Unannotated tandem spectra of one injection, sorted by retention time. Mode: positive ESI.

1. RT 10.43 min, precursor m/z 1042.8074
134.986 37
158.963 41
164.923 63
226.882 40
226.952 999
227.961 62
294.930 135
299.037 41
299.063 35
352.897 43
359.939 34
362.922 552
364.935 41
430.912 469
431.905 67
434.849 34
462.868 39
498.847 90
498.904 210
501.895 55
566.881 183
573.820 35
608.013 35
634.769 39
634.878 82
635.874 41
681.856 41
702.872 59
704.886 37
771.840 39
949.801 36

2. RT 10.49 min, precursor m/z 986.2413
158.964 185
167.056 160
168.064 155
200.948 135
219.072 143
225.029 110
225.050 160
226.043 186
226.952 999
239.073 114
239.102 242
243.950 214
270.973 132
283.053 140
294.931 160
299.058 112
329.899 117
344.976 127
348.977 124
359.026 162
360.025 216
360.992 143
361.028 170
374.070 112
378.913 125
415.034 114
430.921 176
437.227 133
494.194 119
505.103 110
905.707 125
982.659 132
983.642 191
984.639 114

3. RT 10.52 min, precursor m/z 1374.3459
226.938 66
226.957 85
239.105 47
240.074 40
299.058 135
300.045 47
301.056 47
303.020 39
304.026 38
355.052 90
355.078 100
356.049 69
356.983 39
357.072 121
358.068 48
360.016 43
371.100 143
372.109 84
373.039 56
373.092 115
374.098 45
429.090 112
430.080 69
430.909 85
431.087 64
432.092 44
445.122 93
447.141 55
448.057 40
449.102 44
503.119 43
505.104 53
566.906 40
760.832 40
829.846 49
1374.347 999

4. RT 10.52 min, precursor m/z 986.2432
158.963 200
167.084 86
216.913 106
226.915 97
226.949 397
294.018 81
297.121 86
299.066 271
300.066 274
301.057 188
336.889 130
355.072 97
357.069 87
359.004 89
359.035 254
360.012 88
361.031 158
362.906 129
363.043 89
372.111 86
373.095 82
415.035 119
417.042 86
420.904 83
430.910 103
446.899 127
514.894 94
579.456 91
986.248 999

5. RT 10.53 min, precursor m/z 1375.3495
167.059 30
226.949 27
227.017 20
239.093 41
299.068 36
300.064 38
301.063 29
355.069 37
356.064 67
357.072 72
358.066 27
360.038 20
371.102 85
372.083 23
372.106 34
373.091 32
375.096 21
376.078 24
429.078 41
430.087 36
430.927 20
431.088 30
445.126 36
447.125 23
498.914 29
503.080 21
503.130 26
692.835 27
696.928 21
702.867 21
832.958 20
896.813 21
1071.697 22
1373.052 21
1373.348 647
1375.353 999

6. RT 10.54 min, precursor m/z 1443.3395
359.056 206
360.044 72
433.077 335
434.072 110
467.099 229
468.097 114
469.093 76
507.097 94
508.089 105
541.011 78
541.042 99
541.116 999
542.108 390
543.118 358
544.117 137
615.133 212
616.124 155
617.090 79
617.136 150
618.161 72
690.166 85
804.161 81
877.187 87
879.159 79
879.214 98
1373.351 77
1374.350 148
1375.347 165
1376.339 109
1377.365 153
1378.317 70
1379.281 64
1395.308 119
1396.327 132
1397.306 124
1398.350 64

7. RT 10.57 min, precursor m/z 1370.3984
223.061 70
225.043 99
239.092 290
295.109 74
297.082 158
299.060 616
300.030 92
300.058 167
301.059 69
355.071 882
356.025 83
356.070 368
357.063 184
358.057 100
359.022 362
361.007 73
371.100 999
372.073 128
372.103 453
373.078 272
373.104 211
374.092 114
375.078 118
416.036 96
429.088 488
430.098 210
431.093 212
432.026 77
433.049 89
445.122 637
446.123 202
447.121 124
448.124 65
503.106 287
504.110 101
505.088 93

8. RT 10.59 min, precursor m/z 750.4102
135.997 31
159.947 30
218.927 34
226.955 44
270.979 57
695.319 29
709.220 41
709.381 999
710.277 44
710.389 600
711.204 31
711.275 66
711.380 663
712.299 46
712.379 235
713.356 44
746.577 29

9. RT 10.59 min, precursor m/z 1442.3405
226.952 51
359.054 207
361.057 68
433.074 258
434.073 70
435.087 62
467.103 270
468.086 95
469.104 77
507.065 58
507.104 115
541.121 999
542.119 475
543.121 340
544.105 97
615.146 183
616.053 76
616.144 227
617.114 63
617.152 83
689.165 49
804.159 96
805.177 72
877.117 61
877.199 123
878.171 76
952.214 70
1373.352 157
1374.345 248
1375.307 146
1375.374 147
1376.355 146
1377.352 71
1395.307 59
1397.382 62
1398.298 58

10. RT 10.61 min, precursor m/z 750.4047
167.060 32
184.075 58
208.935 39
226.954 38
333.065 33
339.019 35
654.323 43
693.315 40
709.140 36
709.202 60
709.372 999
710.382 529
711.375 684
712.388 183
750.404 60

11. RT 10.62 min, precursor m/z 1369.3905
167.053 102
223.068 167
239.091 169
240.101 120
281.051 96
295.102 104
297.081 71
299.061 385
300.062 193
341.026 73
355.008 158
355.070 999
355.972 73
356.071 374
357.064 125
359.024 251
360.014 116
369.118 76
371.099 870
372.048 98
372.098 370
373.091 430
374.077 112
429.080 543
430.039 109
430.079 200
431.047 73
431.083 126
445.121 624
446.099 139
446.130 240
447.101 127
503.055 71
503.088 96
504.105 86
519.144 76

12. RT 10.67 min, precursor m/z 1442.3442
285.038 53
359.051 243
360.048 71
361.042 54
362.042 54
433.073 455
434.075 120
435.072 66
467.098 249
468.096 64
469.103 62
507.091 131
541.003 64
541.121 999
542.115 515
543.122 446
544.118 135
615.143 263
616.143 196
617.133 151
689.166 61
690.163 73
877.190 141
878.200 189
879.186 58
880.187 83
1373.350 177
1374.332 209
1375.314 150
1375.365 233
1376.350 130
1377.316 97
1378.373 65
1395.313 65
1397.342 59
1398.339 61

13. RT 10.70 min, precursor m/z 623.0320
146.004 130
158.967 263
216.922 215
226.947 238
236.237 157
245.895 143
287.952 159
290.929 242
291.935 155
331.955 387
350.199 145
351.956 219
353.918 188
393.970 248
415.925 153
415.963 219
455.988 248
457.992 203
475.981 227
477.964 389
496.003 134
540.006 999
540.887 168
558.004 397
602.026 145
623.029 637

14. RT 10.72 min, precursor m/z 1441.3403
359.061 135
360.055 53
433.072 332
434.079 59
467.075 105
467.106 188
468.103 57
469.106 65
507.086 64
541.118 999
542.120 497
543.052 56
543.117 272
544.118 75
615.142 223
616.136 113
617.139 152
618.113 41
689.148 44
803.146 52
803.186 58
877.194 121
878.176 94
1373.288 62
1373.370 123
1374.247 38
1374.325 137
1374.371 144
1375.344 166
1376.345 161
1378.339 39
1395.345 46
1396.325 53
1396.384 60
1397.281 60
1397.342 74

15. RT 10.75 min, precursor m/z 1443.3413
285.043 66
359.053 209
360.052 93
361.058 47
433.018 52
433.072 349
434.076 93
435.070 84
467.101 276
468.095 61
469.105 106
507.099 69
508.104 41
541.120 999
542.124 439
543.122 318
544.120 193
615.133 319
616.064 42
616.136 151
617.149 81
618.131 41
729.156 52
877.189 80
878.183 105
879.146 62
879.197 54
880.193 71
1373.359 147
1374.348 172
1375.348 191
1376.344 143
1377.341 103
1378.358 53
1396.336 44
1398.331 49

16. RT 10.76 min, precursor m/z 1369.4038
167.057 129
224.070 73
239.101 216
240.102 86
284.999 76
297.085 121
299.026 157
299.067 400
300.058 102
355.018 159
355.069 873
356.010 85
356.069 326
357.067 251
358.062 75
359.029 328
360.026 96
371.103 999
372.104 357
373.090 222
374.088 175
415.035 73
429.089 546
429.977 70
430.088 260
431.084 202
445.118 593
446.123 204
447.101 155
448.106 66
503.108 132
504.108 141
519.133 89
541.109 148
542.119 100
805.177 65

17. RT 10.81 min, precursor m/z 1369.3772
225.039 92
239.090 148
297.082 104
299.059 320
300.066 77
301.055 69
355.065 721
356.067 179
357.063 168
359.031 290
360.038 69
371.099 999
372.100 274
373.083 343
375.077 80
429.090 568
430.088 156
431.087 148
445.118 377
446.114 126
447.103 155
448.112 79
467.110 90
503.111 96
519.127 80
541.117 396
542.125 159
543.086 73
543.123 154
615.126 98
616.133 82
804.177 78
805.164 78
1299.331 100
1300.300 109
1301.320 118

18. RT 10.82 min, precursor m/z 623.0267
107.970 119
125.996 120
200.953 119
221.117 151
225.036 112
226.943 400
287.955 250
307.816 114
311.939 124
331.951 140
340.222 130
389.462 111
393.969 208
413.973 138
415.975 231
455.997 208
475.987 128
477.980 312
493.950 130
539.934 218
540.004 702
540.968 109
541.000 111
558.049 156
602.002 109
623.034 999

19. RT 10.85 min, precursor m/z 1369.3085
223.062 116
239.092 108
297.076 109
299.034 127
299.062 380
300.057 139
355.068 999
356.065 286
357.066 178
359.029 259
360.050 100
370.124 98
371.099 732
372.097 336
373.081 297
374.087 107
429.088 427
430.084 409
431.100 158
445.119 475
446.120 314
447.122 160
467.109 179
468.089 98
503.073 147
541.115 636
542.130 248
543.114 117
544.115 124
615.131 96
803.166 142
1299.352 185
1300.333 223
1301.293 140
1302.332 108
1303.343 114

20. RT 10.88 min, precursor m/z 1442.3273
359.054 321
360.059 65
361.024 75
433.075 298
434.075 149
435.074 116
467.099 403
468.101 153
507.075 75
507.104 68
540.965 87
541.029 81
541.120 999
542.123 529
543.102 403
544.118 97
615.144 265
616.150 232
617.147 155
803.172 92
804.187 72
806.176 63
877.140 78
877.187 151
878.206 168
879.180 153
880.153 75
951.227 57
1373.350 180
1374.337 194
1375.289 156
1375.359 320
1376.316 211
1377.343 124
1378.333 63
1398.330 59

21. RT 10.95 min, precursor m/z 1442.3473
358.994 57
359.051 225
361.050 62
433.075 340
434.078 93
467.018 56
467.095 269
468.100 90
469.101 57
507.094 146
540.914 57
541.024 63
541.118 999
542.117 626
543.069 66
543.116 295
544.109 102
545.125 54
615.031 110
615.091 93
615.135 278
616.145 133
617.125 91
690.156 102
877.149 64
877.223 58
878.187 147
879.202 56
1373.335 94
1374.341 209
1375.123 67
1375.298 129
1375.367 119
1376.372 121
1377.347 86
1396.326 112

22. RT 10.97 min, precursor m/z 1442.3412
358.996 64
359.031 94
359.059 169
361.050 89
433.068 269
434.071 93
467.107 247
468.092 81
469.099 67
541.031 66
541.118 999
542.119 408
543.083 185
543.123 247
544.124 126
545.104 54
615.137 184
616.117 176
617.100 55
617.131 80
618.144 97
689.171 62
691.157 54
803.141 74
877.191 115
878.194 71
879.171 86
1373.165 66
1373.345 124
1374.321 199
1375.266 102
1375.355 219
1376.341 130
1377.334 138
1395.331 55
1397.367 61

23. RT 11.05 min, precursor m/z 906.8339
135.005 33
158.965 95
162.029 25
176.034 32
226.953 999
227.957 46
294.936 79
362.926 468
363.924 27
364.908 24
430.911 247
431.907 48
498.867 60
498.899 75
566.879 35

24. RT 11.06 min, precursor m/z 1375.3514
355.065 159
356.077 48
358.064 47
359.016 84
371.086 68
372.104 120
373.054 65
373.094 47
375.095 49
415.039 78
429.100 90
430.039 49
430.080 47
430.908 68
431.082 99
432.076 69
445.127 82
447.108 59
469.110 67
521.152 45
566.903 63
702.866 47
1097.443 47
1373.134 82
1373.341 712
1375.346 999

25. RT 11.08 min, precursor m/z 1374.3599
226.950 163
299.065 144
300.035 58
355.073 142
356.062 125
357.075 185
359.016 63
360.056 77
362.029 72
362.905 117
371.102 260
372.099 107
373.058 73
373.092 80
374.995 65
429.075 186
430.087 73
430.904 75
432.080 60
445.109 116
446.121 66
448.108 74
503.066 76
566.896 61
827.253 63
829.901 58
1374.342 999

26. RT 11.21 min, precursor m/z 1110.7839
158.957 89
226.952 564
255.984 47
294.936 152
362.859 72
362.924 509
363.920 109
427.845 56
430.838 102
430.908 999
431.924 48
498.837 104
498.893 370
501.991 67
566.886 343
634.862 97
702.837 103
702.872 154
770.841 69
770.895 67
838.798 55
839.836 51

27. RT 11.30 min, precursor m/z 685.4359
226.948 999
268.927 267
276.941 296
278.982 246
343.217 250

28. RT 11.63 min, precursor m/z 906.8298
156.987 20
158.967 128
159.966 21
196.879 22
226.832 23
226.951 999
228.942 23
294.935 178
362.847 38
362.923 370
363.905 20
363.939 55
430.804 22
430.848 58
430.912 358
431.901 60
498.827 23
498.901 74
566.839 30
566.890 34
704.875 21
903.654 23

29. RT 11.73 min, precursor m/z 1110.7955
158.958 75
226.876 64
226.954 982
227.955 77
258.953 59
294.908 68
294.938 168
295.916 53
296.887 64
362.928 599
363.916 66
404.919 59
430.814 129
430.913 999
498.890 437
499.878 55
566.830 83
566.873 294
589.879 70
634.810 176
634.869 150
702.813 112
702.861 186
703.887 66
770.857 67
773.858 55
838.814 83

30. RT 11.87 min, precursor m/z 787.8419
146.973 42
158.967 224
174.958 42
176.065 45
184.074 135
200.955 56
226.953 999
242.873 42
243.919 111
243.940 186
244.975 52
270.977 66
292.929 50
294.930 100
307.937 45
309.151 43
310.021 60
311.009 45
311.939 93
345.225 46
362.931 65
430.915 65
438.194 49
447.898 48
627.524 45

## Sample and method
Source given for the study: animalia
Instrument: maXis
Preparation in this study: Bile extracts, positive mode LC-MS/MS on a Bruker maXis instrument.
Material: bile
Method: positive mode LC-MS/MS, maXis
Data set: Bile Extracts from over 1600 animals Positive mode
